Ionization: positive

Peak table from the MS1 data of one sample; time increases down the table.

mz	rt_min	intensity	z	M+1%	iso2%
592.119	3.89	4.6e1	-	-	-
566.377	3.89	3.5e1	-	-	-
569.169	3.90	3.0e1	-	-	-
593.112	3.90	2.0e1	-	-	-
723.087	3.91	4.2e1	-	-	-
1176.306	3.91	3.6e1	-	-	-
385.129	3.92	5.1e1	-	-	-
1831.494	3.92	7.9e1	-	-	-
627.153	3.92	5.5e1	-	-	-
524.157	3.92	4.1e1	-	-	-
333.040	3.92	1.8e1	-	-	-
666.088	3.93	4.3e1	-	-	-
754.074	3.93	1.8e1	-	-	-
663.077	3.94	2.5e1	-	-	-
640.280	3.97	7.8e1	1	31	-
179.067	3.97	2.2e1	-	-	-
758.228	3.97	5.3e1	-	-	-
141.960	3.97	3.6e1	-	-	-
175.149	3.98	7.1e1	-	-	-
552.296	3.98	5.5e1	-	-	-
423.169	3.98	3.4e1	-	-	-
186.961	3.99	2.8e1	-	-	-
338.054	4.00	2.7e1	-	-	-
394.193	4.00	1.7e1	-	-	-
191.146	4.02	6.5e1	-	-	-
442.134	4.02	5.4e1	-	-	-
227.166	4.02	3.1e1	-	-	-
610.263	4.03	6.7e1	-	-	-
357.119	4.03	3.9e1	-	-	-
111.018	4.03	2.8e1	-	-	-
263.143	4.03	1.9e1	-	-	-
401.164	4.04	1.8e1	-	-	-
452.229	4.05	6.1e1	-	-	-
128.950	4.05	3.0e1	-	-	-
1182.216	4.05	2.7e1	-	-	-
587.140	4.06	4.8e1	-	-	-
618.051	4.06	3.9e1	-	-	-
433.120	4.07	4.8e1	-	-	-
475.271	4.07	1.8e1	-	-	-
665.072	4.07	1.7e1	-	-	-
1294.198	4.08	5.2e1	-	-	-
453.145	4.08	1.7e1	-	-	-
788.246	4.08	4.1e1	-	-	-
729.212	4.08	3.1e1	-	-	-
436.022	4.09	4.6e1	-	-	-
481.977	4.09	2.9e1	-	-	-
293.067	4.10	5.9e1	-	-	-
481.097	4.12	3.5e1	-	-	-
111.022	4.12	2.1e1	-	-	-
151.041	4.13	7.6e1	-	-	-
640.266	4.13	2.5e1	-	-	-
159.104	4.14	6.9e1	-	-	-
159.102	4.14	5.0e1	-	-	-
618.074	4.15	7.5e1	-	-	-
566.835	4.15	2.7e1	-	-	-
957.142	4.15	2.4e1	-	-	-
592.115	4.16	6.0e1	-	-	-
619.080	4.16	5.0e1	-	-	-
1748.383	4.16	2.6e1	-	-	-
330.552	4.16	2.3e1	-	-	-
1695.473	4.17	7.2e1	1	65	-
587.140	4.17	6.8e1	-	-	-
664.078	4.17	5.9e1	-	-	-
445.115	4.17	5.2e1	-	-	-
1151.293	4.17	3.8e1	-	-	-
568.340	4.19	3.2e1	-	-	-
660.094	4.19	1.8e1	-	-	-
611.160	4.21	6.4e1	-	-	-
128.953	4.21	3.8e1	-	-	-
373.245	4.21	1.7e1	-	-	-
757.225	4.22	6.5e1	1	42	-
330.244	4.23	3.1e1	-	-	-
610.268	4.24	7.6e1	-	-	-
592.259	4.24	3.5e1	-	-	-
610.258	4.25	5.9e1	-	-	-
581.165	4.25	2.0e1	-	-	-
235.553	4.25	7.6e1	-	-	-
593.154	4.25	3.2e1	-	-	-
169.054	4.26	3.5e1	-	-	-
617.146	4.27	6.9e1	-	-	-
619.125	4.28	2.1e1	-	-	-
1246.220	4.28	1.8e1	-	-	-
449.114	4.29	5.7e1	-	-	-
1836.408	4.29	4.4e1	1	131	87
594.144	4.29	2.8e1	-	-	-
552.316	4.30	8.6e1	-	-	-
633.126	4.30	4.8e1	-	-	-
1211.303	4.30	3.6e1	1	73	-
738.083	4.30	2.3e1	-	-	-
577.157	4.32	6.6e1	1	34	-
130.969	4.34	4.5e1	-	-	-
787.231	4.34	3.2e1	-	-	-
111.019	4.35	3.0e1	-	-	-
359.236	4.35	2.1e1	-	-	-
186.964	4.35	2.2e1	-	-	-
113.965	4.36	5.3e1	-	-	-
236.185	4.36	1.7e1	-	-	-
128.950	4.37	2.7e1	-	-	-
811.114	4.38	6.1e1	-	-	-
105.033	4.38	5.2e1	-	-	-
